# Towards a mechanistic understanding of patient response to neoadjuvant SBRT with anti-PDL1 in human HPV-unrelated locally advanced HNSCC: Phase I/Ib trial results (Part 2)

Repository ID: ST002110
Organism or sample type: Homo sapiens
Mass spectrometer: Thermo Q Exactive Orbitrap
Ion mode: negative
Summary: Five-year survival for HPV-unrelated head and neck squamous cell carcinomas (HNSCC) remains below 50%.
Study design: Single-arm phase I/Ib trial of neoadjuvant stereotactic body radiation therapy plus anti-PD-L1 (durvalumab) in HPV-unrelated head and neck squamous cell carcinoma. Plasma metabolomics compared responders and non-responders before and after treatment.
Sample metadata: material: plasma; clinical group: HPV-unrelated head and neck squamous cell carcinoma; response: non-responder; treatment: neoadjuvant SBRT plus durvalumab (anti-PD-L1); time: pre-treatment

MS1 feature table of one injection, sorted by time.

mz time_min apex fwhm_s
341.003 1.79 2.4e4 5
181.123 1.79 2.4e4 3
208.940 1.79 2.3e4 3
275.150 1.79 2.2e4 2
113.059 1.79 2.0e4 5
377.076 1.79 1.6e4 3
355.028 1.79 1.5e4 3
88.011 1.79 1.4e4 6
148.949 1.79 1.4e4 4
84.020 1.79 1.3e4 7
342.998 1.79 1.3e4 2
207.926 1.79 1.2e4 5
221.067 1.80 1.5e5 6
101.059 1.80 1.3e5 25
82.040 1.80 1.1e5 22
225.113 1.80 1.0e5 2
117.927 1.80 9.5e4 40
345.050 1.80 9.3e4 9
300.044 1.80 7.3e4 4
363.060 1.80 6.0e4 4
115.919 1.80 5.0e4 5
301.041 1.80 4.9e4 4
471.242 1.80 4.5e4 2
273.171 1.80 3.5e4 6
140.985 1.80 3.2e4 47
144.922 1.80 2.9e4 5
99.044 1.80 2.7e4 21
93.000 1.80 2.7e4 3
76.968 1.80 2.7e4 5
209.085 1.80 2.6e4 3
342.000 1.80 2.6e4 5
197.118 1.80 2.5e4 14
100.932 1.80 2.4e4 5
155.081 1.80 2.1e4 3
281.088 1.80 1.9e4 4
223.101 1.80 1.8e4 3
307.052 1.80 1.8e4 5
329.109 1.80 1.7e4 5
165.836 1.80 1.5e4 3
157.011 1.80 1.5e4 4
99.924 1.80 1.4e4 4
180.972 1.80 1.3e4 4
94.970 1.80 1.2e4 5
80.024 1.80 1.1e4 3
98.043 1.80 9.4e3 5
505.208 1.80 6.5e4 2
267.073 1.80 5.0e4 6
160.934 1.80 4.2e4 6
371.190 1.80 3.6e4 3
168.102 1.80 3.0e4 4
347.171 1.80 3.0e4 2
287.150 1.80 2.5e4 7
351.218 1.80 2.4e4 2
343.212 1.80 1.2e4 8
457.172 1.81 7.2e4 2
297.134 1.81 4.9e4 1
211.097 1.81 4.4e4 7
343.140 1.81 3.8e4 2
377.022 1.81 3.7e4 5
265.093 1.81 2.5e4 6
339.002 1.81 2.1e4 3
236.979 1.81 1.8e4 2
347.162 1.81 1.6e4 2
220.941 1.82 1.2e5 1
222.938 1.82 6.9e4 2
165.091 1.82 5.7e4 2
307.065 1.82 1.4e4 4
278.051 1.82 1.4e4 3
166.061 1.82 1.2e4 3
199.133 1.82 1.0e5 4
319.191 1.82 5.7e4 2
162.019 1.82 3.1e4 3
237.112 1.82 2.4e4 2
295.155 1.82 2.3e4 3
128.070 1.82 9.9e3 3
213.186 1.82 7.4e3 4
564.330 1.83 1.9e5 7
578.346 1.83 1.2e5 8
255.233 1.83 9.9e4 37
301.095 1.83 9.4e4 5
135.044 1.83 6.5e4 4
443.141 1.83 5.6e4 4
276.054 1.83 3.8e4 5
302.073 1.83 2.6e4 5
399.221 1.83 2.4e4 2
554.302 1.83 2.3e4 6
160.910 1.83 2.3e4 8
153.867 1.83 2.2e4 6
401.916 1.83 1.9e4 2
399.919 1.83 1.8e4 2
205.106 1.83 1.8e4 6
94.924 1.83 1.6e4 8
135.970 1.83 1.5e4 9
137.891 1.83 1.5e4 2
251.113 1.83 1.4e4 5
305.032 1.83 1.4e4 4
273.075 1.83 1.3e4 6
241.217 1.83 1.2e4 9
73.039 1.83 1.2e4 2
112.998 1.83 1.2e4 8
